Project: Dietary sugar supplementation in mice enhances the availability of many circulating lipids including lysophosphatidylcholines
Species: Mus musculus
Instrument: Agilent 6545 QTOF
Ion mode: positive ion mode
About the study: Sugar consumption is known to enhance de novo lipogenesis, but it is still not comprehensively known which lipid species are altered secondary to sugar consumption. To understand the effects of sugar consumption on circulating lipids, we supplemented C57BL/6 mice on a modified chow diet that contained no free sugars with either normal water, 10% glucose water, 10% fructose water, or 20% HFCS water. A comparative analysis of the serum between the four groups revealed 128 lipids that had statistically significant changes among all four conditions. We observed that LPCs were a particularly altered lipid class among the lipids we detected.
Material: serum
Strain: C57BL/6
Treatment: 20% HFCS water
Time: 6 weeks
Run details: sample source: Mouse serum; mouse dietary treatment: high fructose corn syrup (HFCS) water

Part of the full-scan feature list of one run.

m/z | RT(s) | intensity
752.6 | 1242 | 4.5e2
645.5 | 1243 | 1.8e3
640.6 | 1244 | 7.1e2
220.9 | 1244 | 4.5e2
661.5 | 1244 | 3.4e2
671.6 | 1245 | 4.1e2
748.5 | 1245 | 3.9e2
242.9 | 1245 | 3.1e2
762.2 | 1245 | 5.4e2
785.2 | 1245 | 3.2e2
440.4 | 1246 | 3.3e2
761.2 | 1247 | 9.6e2
801.6 | 1247 | 3.6e2
686.6 | 1249 | 1.0e3
706.7 | 1249 | 3.7e2
792.7 | 1249 | 3.6e2
692.7 | 1249 | 5.5e2
1318.2 | 1249 | 4.7e2
705.5 | 1249 | 3.2e2
936.6 | 1249 | 3.1e2
676.6 | 1249 | 3.0e2
283.3 | 1250 | 7.7e2
622.6 | 1251 | 1.8e3
709.7 | 1251 | 1.2e3
604.6 | 1252 | 8.3e2
723.7 | 1252 | 5.3e2
220.9 | 1252 | 3.8e2
716.4 | 1252 | 3.5e2
698.6 | 1254 | 4.1e2
936.6 | 1255 | 2.9e2
703.6 | 1256 | 7.1e2
227.0 | 1256 | 6.2e2
768.7 | 1256 | 3.4e2
716.4 | 1258 | 3.4e2
624.6 | 1259 | 4.0e2
597.5 | 1259 | 3.7e2
576.5 | 1260 | 7.7e2
744.5 | 1260 | 3.8e2
220.9 | 1261 | 3.3e2
648.6 | 1261 | 3.3e2
848.5 | 1262 | 5.0e2
848.7 | 1262 | 3.5e2
723.5 | 1263 | 4.4e2
820.6 | 1263 | 3.7e2
722.5 | 1264 | 6.9e2
752.6 | 1265 | 4.5e2
743.5 | 1265 | 3.6e2
705.5 | 1266 | 1.4e3
727.5 | 1266 | 1.4e3
651.6 | 1266 | 4.1e2
744.5 | 1267 | 3.2e2
672.6 | 1268 | 1.1e3
650.6 | 1268 | 8.7e2
646.6 | 1268 | 4.3e2
624.6 | 1269 | 5.3e2
663.5 | 1269 | 3.6e2
216.9 | 1270 | 3.3e2
657.5 | 1272 | 3.7e2
892.5 | 1272 | 3.8e2
220.9 | 1273 | 5.0e2
440.4 | 1273 | 3.3e2
749.5 | 1273 | 1.7e3
727.6 | 1273 | 1.5e3
792.7 | 1274 | 5.3e2
722.6 | 1274 | 3.3e2
744.6 | 1274 | 1.0e3
668.7 | 1274 | 4.3e2
284.3 | 1274 | 2.8e2
766.6 | 1275 | 4.1e2
820.6 | 1275 | 7.3e2
429.4 | 1275 | 5.3e2
690.6 | 1275 | 4.2e2
723.7 | 1276 | 1.1e3
618.6 | 1276 | 1.0e3
765.6 | 1276 | 4.0e2
737.8 | 1276 | 7.0e2
820.6 | 1277 | 8.1e2
698.6 | 1278 | 4.2e2
701.5 | 1279 | 1.0e3
369.4 | 1279 | 9.0e2
703.6 | 1279 | 1.3e3
768.7 | 1279 | 7.4e2
766.7 | 1280 | 1.8e3
782.7 | 1280 | 3.9e2
780.7 | 1280 | 6.4e2
288.9 | 1280 | 3.7e2
820.6 | 1281 | 1.0e3
702.6 | 1281 | 5.6e2
293.2 | 1281 | 6.0e2
429.4 | 1283 | 4.0e2
657.5 | 1286 | 5.8e2
647.6 | 1286 | 1.0e3
545.5 | 1286 | 4.2e2
641.5 | 1287 | 1.5e3
528.4 | 1287 | 5.0e2
473.4 | 1287 | 4.0e2
284.3 | 1287 | 3.0e2
529.5 | 1287 | 1.5e3
788.5 | 1288 | 2.5e2
220.9 | 1290 | 3.2e2
660.6 | 1292 | 4.7e2
671.5 | 1293 | 3.3e2
631.6 | 1293 | 5.1e2
672.6 | 1294 | 8.7e2
709.6 | 1296 | 4.0e2
892.5 | 1296 | 3.3e2
634.6 | 1296 | 3.6e2
752.7 | 1297 | 5.0e2
605.5 | 1298 | 3.1e2
751.8 | 1298 | 1.3e3
632.6 | 1299 | 1.5e3
688.6 | 1299 | 5.0e2
529.5 | 1300 | 3.5e2
792.6 | 1301 | 3.6e2
786.7 | 1303 | 3.3e2
748.5 | 1304 | 3.5e2
766.7 | 1306 | 7.7e2
383.3 | 1306 | 6.1e2
701.5 | 1307 | 6.3e2
696.6 | 1308 | 4.3e2
283.3 | 1308 | 8.6e2
800.7 | 1311 | 3.3e2
674.6 | 1312 | 3.4e2
936.6 | 1312 | 2.6e2
783.6 | 1313 | 5.3e2
695.6 | 1313 | 3.7e2
652.7 | 1313 | 3.3e2
704.5 | 1314 | 4.8e2
288.9 | 1316 | 4.6e2
748.5 | 1316 | 3.3e2
864.5 | 1317 | 3.5e2
760.5 | 1317 | 4.8e2
216.9 | 1318 | 3.5e2
284.3 | 1318 | 3.7e2
664.7 | 1320 | 4.1e2
776.7 | 1320 | 4.0e2
686.6 | 1320 | 4.4e2
672.5 | 1323 | 3.9e2
713.6 | 1323 | 5.6e2
727.5 | 1323 | 4.9e2
369.4 | 1324 | 1.2e3
671.6 | 1324 | 8.0e2
776.7 | 1324 | 6.1e2
383.3 | 1326 | 5.2e2
501.4 | 1326 | 2.7e2
940.7 | 1327 | 4.9e2
367.3 | 1327 | 5.3e2
946.7 | 1327 | 3.8e2
798.7 | 1328 | 5.3e2
733.6 | 1328 | 4.4e2
990.8 | 1330 | 2.7e2
724.7 | 1332 | 4.3e2
762.7 | 1333 | 4.9e2
945.7 | 1333 | 4.9e2
216.9 | 1334 | 2.9e2
687.6 | 1335 | 1.4e3
659.6 | 1335 | 5.6e2
752.7 | 1335 | 4.1e2
864.6 | 1335 | 3.4e2
792.6 | 1336 | 2.4e2
679.6 | 1337 | 1.6e3
987.7 | 1337 | 3.5e2
966.8 | 1338 | 1.4e3
757.6 | 1338 | 1.1e3
633.6 | 1338 | 3.5e2
971.7 | 1338 | 1.1e3
680.6 | 1338 | 7.8e2
834.6 | 1338 | 5.2e2
822.7 | 1338 | 3.8e2
882.7 | 1339 | 1.6e3
839.7 | 1339 | 9.0e2
197.1 | 1339 | 3.7e2
1036.8 | 1339 | 3.5e2
936.6 | 1339 | 2.8e2
795.6 | 1339 | 9.0e2
788.7 | 1340 | 9.4e2
833.6 | 1340 | 7.5e2
853.7 | 1340 | 4.8e2
440.4 | 1340 | 3.5e2
709.6 | 1342 | 9.1e2
711.6 | 1342 | 3.7e2
319.2 | 1342 | 3.8e2
890.7 | 1343 | 3.3e2
917.7 | 1344 | 5.9e2
283.3 | 1344 | 8.2e2
921.7 | 1344 | 6.4e2
895.7 | 1345 | 3.6e2
922.7 | 1346 | 4.3e2
916.7 | 1346 | 6.4e2
280.3 | 1347 | 6.1e2
1013.7 | 1348 | 6.4e2
696.6 | 1348 | 3.0e2
997.7 | 1349 | 1.7e3
1062.8 | 1349 | 4.6e2
367.3 | 1349 | 3.0e2
752.7 | 1349 | 6.5e2
295.2 | 1349 | 5.8e2
757.6 | 1349 | 4.4e2
766.7 | 1350 | 2.9e2
685.6 | 1351 | 1.1e3
1007.3 | 1351 | 9.8e2
686.6 | 1351 | 8.3e2
735.6 | 1351 | 3.3e2
663.6 | 1352 | 7.0e2
283.3 | 1352 | 5.9e2
277.2 | 1352 | 4.0e2
710.6 | 1352 | 3.8e2
788.7 | 1353 | 4.5e2
515.4 | 1353 | 4.0e2
1012.8 | 1354 | 7.4e2
963.7 | 1354 | 6.0e2
697.6 | 1354 | 3.8e2
921.7 | 1354 | 3.4e2
1026.9 | 1354 | 3.0e2
440.4 | 1355 | 3.8e2
288.9 | 1355 | 2.8e2
529.5 | 1356 | 5.9e2
893.7 | 1356 | 1.1e3
689.6 | 1357 | 3.8e2
216.9 | 1358 | 2.9e2
776.7 | 1358 | 4.0e2
790.7 | 1358 | 3.4e2
711.6 | 1359 | 4.8e2
866.7 | 1359 | 8.2e2
871.7 | 1359 | 6.6e2
897.7 | 1360 | 1.2e3
913.7 | 1360 | 2.7e2
383.3 | 1360 | 8.0e2
440.4 | 1360 | 3.5e2
776.7 | 1361 | 4.2e2
936.6 | 1361 | 4.4e2
996.7 | 1361 | 3.8e2
908.6 | 1361 | 2.5e2
962.8 | 1362 | 6.7e2
892.7 | 1362 | 1.6e3
283.3 | 1362 | 9.8e2
765.6 | 1362 | 5.5e2
487.4 | 1362 | 3.6e2
864.5 | 1362 | 3.4e2
515.4 | 1363 | 4.1e2
1012.8 | 1363 | 3.8e2
989.7 | 1363 | 1.2e3
1052.9 | 1364 | 7.1e2
1003.9 | 1364 | 4.4e2
752.7 | 1365 | 8.7e2
996.8 | 1365 | 4.8e2
988.8 | 1366 | 1.6e3
1002.8 | 1366 | 6.2e2
922.8 | 1366 | 3.0e2
939.7 | 1366 | 6.7e2
733.6 | 1366 | 4.0e2
478.4 | 1366 | 2.5e2
687.6 | 1367 | 5.7e2
843.7 | 1367 | 5.3e2
963.8 | 1367 | 4.5e2
766.7 | 1368 | 8.4e2
847.7 | 1368 | 4.6e2
515.4 | 1369 | 3.0e2
735.6 | 1370 | 4.9e2
730.6 | 1370 | 4.7e2
816.7 | 1370 | 3.8e2
766.7 | 1370 | 6.8e2
908.6 | 1370 | 2.6e2
515.4 | 1371 | 4.9e2
800.7 | 1371 | 4.5e2
912.8 | 1371 | 4.1e2
487.4 | 1372 | 3.6e2
952.8 | 1372 | 3.6e2
1054.3 | 1372 | 1.5e3
1081.3 | 1372 | 8.7e2
1080.9 | 1372 | 2.5e2
1015.8 | 1373 | 8.0e2
1052.9 | 1373 | 4.6e2
1040.9 | 1373 | 4.7e2
1078.9 | 1374 | 9.1e2
792.6 | 1374 | 6.0e2
766.7 | 1374 | 3.6e2
1001.8 | 1374 | 1.0e3
1028.9 | 1374 | 8.2e2
1021.8 | 1374 | 7.3e2
976.8 | 1374 | 2.9e2
965.7 | 1375 | 7.0e2
952.8 | 1375 | 4.5e2
792.7 | 1375 | 1.0e3
842.7 | 1375 | 8.7e2
967.7 | 1376 | 2.8e2
913.8 | 1376 | 2.4e2
906.8 | 1376 | 5.0e2
938.8 | 1377 | 1.3e3
889.8 | 1377 | 6.8e2
873.7 | 1377 | 1.5e3
793.7 | 1377 | 5.7e2
952.8 | 1377 | 4.8e2
797.7 | 1377 | 4.0e2
672.4 | 1378 | 3.7e2
515.4 | 1378 | 5.7e2
767.6 | 1378 | 4.6e2
704.5 | 1378 | 4.1e2
678.5 | 1378 | 2.7e2
888.8 | 1379 | 1.3e3
823.7 | 1379 | 1.1e3
864.5 | 1379 | 3.2e2
915.7 | 1379 | 7.6e2
902.8 | 1379 | 3.1e2
849.7 | 1380 | 1.6e3
991.8 | 1380 | 1.0e3
862.8 | 1380 | 7.1e2
367.3 | 1380 | 1.1e3
903.8 | 1380 | 3.9e2
284.3 | 1381 | 4.0e2
978.8 | 1381 | 1.6e3
711.6 | 1381 | 4.7e2
997.8 | 1382 | 1.3e3
932.8 | 1382 | 5.9e2
929.8 | 1382 | 5.6e2
790.7 | 1382 | 4.4e2
996.8 | 1382 | 1.2e3
980.8 | 1382 | 4.2e2
863.8 | 1382 | 3.7e2
1066.9 | 1383 | 2.8e2
1029.9 | 1383 | 2.8e2
762.6 | 1383 | 8.2e2
998.8 | 1383 | 7.8e2
706.6 | 1383 | 6.3e2
992.8 | 1383 | 5.0e2
820.7 | 1383 | 4.0e2
1002.8 | 1383 | 3.3e2
1054.9 | 1384 | 1.1e3
776.7 | 1384 | 1.0e3
763.6 | 1385 | 5.1e2
657.5 | 1385 | 4.0e2
760.5 | 1385 | 5.2e2
736.7 | 1385 | 4.2e2
847.8 | 1385 | 2.7e2
876.7 | 1386 | 1.6e3
672.4 | 1386 | 3.1e2
917.7 | 1386 | 2.6e2
978.8 | 1387 | 1.5e3
933.8 | 1387 | 3.2e2
880.7 | 1387 | 9.3e2
962.8 | 1387 | 3.8e2
984.9 | 1387 | 3.2e2
941.7 | 1388 | 1.5e3
980.9 | 1388 | 9.5e2
792.6 | 1388 | 3.8e2
954.8 | 1388 | 1.8e3
984.7 | 1388 | 4.2e2
1022.8 | 1389 | 7.3e2
1128.3 | 1389 | 1.2e3
1010.7 | 1389 | 6.6e2
983.7 | 1389 | 4.2e2
1019.8 | 1389 | 3.8e2
1129.3 | 1390 | 1.3e3
1155.3 | 1390 | 7.0e2
976.8 | 1390 | 5.6e2
754.7 | 1390 | 4.4e2
806.7 | 1390 | 4.2e2
1007.9 | 1390 | 4.1e2
1156.3 | 1390 | 8.6e2
994.9 | 1390 | 3.1e2
1002.9 | 1390 | 2.8e2
967.7 | 1391 | 8.1e2
832.7 | 1391 | 5.7e2
478.4 | 1391 | 3.0e2
908.8 | 1391 | 7.6e2
1158.3 | 1391 | 6.1e2
975.8 | 1391 | 4.4e2
1036.7 | 1391 | 3.7e2
934.8 | 1391 | 3.0e2
482.4 | 1391 | 2.8e2
752.7 | 1392 | 1.2e3
766.7 | 1392 | 4.0e2
926.8 | 1392 | 3.6e2
748.5 | 1392 | 4.7e2
767.7 | 1392 | 3.3e2
943.8 | 1393 | 4.3e2
700.5 | 1393 | 3.4e2
663.5 | 1393 | 2.8e2
980.9 | 1393 | 1.6e3
1009.7 | 1393 | 3.3e2
936.6 | 1393 | 3.3e2
788.5 | 1393 | 2.8e2
891.7 | 1394 | 4.6e2
960.7 | 1394 | 3.8e2
284.3 | 1394 | 3.5e2
369.4 | 1394 | 1.5e3
700.6 | 1394 | 3.9e2
858.8 | 1395 | 8.0e2
908.7 | 1395 | 6.6e2
770.7 | 1395 | 5.8e2
487.4 | 1395 | 4.9e2
682.6 | 1395 | 4.1e2
743.6 | 1395 | 9.9e2
849.7 | 1395 | 7.6e2
863.7 | 1395 | 3.6e2
914.8 | 1396 | 7.3e2
882.8 | 1396 | 7.1e2
952.8 | 1396 | 5.9e2
528.4 | 1396 | 5.2e2
370.4 | 1396 | 3.8e2
